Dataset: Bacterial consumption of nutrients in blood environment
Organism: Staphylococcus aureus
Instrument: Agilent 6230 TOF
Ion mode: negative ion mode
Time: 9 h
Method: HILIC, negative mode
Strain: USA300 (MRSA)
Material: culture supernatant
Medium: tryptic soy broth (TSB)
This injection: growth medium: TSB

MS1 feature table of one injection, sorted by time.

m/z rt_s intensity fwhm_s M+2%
1021.651 1355 8.1e3 9 -
111.871 1358 8.6e3 10 -
164.922 1358 6.4e3 13 -
1022.789 1358 5.6e3 8 -
212.929 1362 6.7e3 40 -
268.899 1362 5.5e3 231 -
222.872 1367 6.3e3 11 -
111.867 1370 8.6e3 28 -
298.893 1370 5.6e3 27 -
357.005 1372 8.4e3 255 -
212.928 1373 5.2e3 22 -
212.842 1378 6.2e3 77 -
170.866 1389 8.6e3 12 -
1021.637 1389 8.1e3 23 -
164.922 1389 5.6e3 16 -
172.861 1395 7.4e3 14 -
212.931 1396 5.8e3 17 -
478.954 1397 5.7e3 607 -
1035.843 1401 6.3e3 13 -
296.903 1402 7.5e3 13 -
346.902 1405 6.3e3 15 -
212.928 1406 5.5e3 14 -
164.922 1409 6.1e3 12 -
111.866 1412 8.8e3 18 -
289.946 1413 6.1e3 25 -
240.954 1414 5.8e3 10 -
164.918 1420 6.2e3 13 -
346.900 1422 6.0e3 16 -
1038.000 1425 7.1e3 78 -
489.022 1427 7.0e3 31 -
235.030 1428 5.3e3 10 -
90.136 1429 1.1e4 7 -
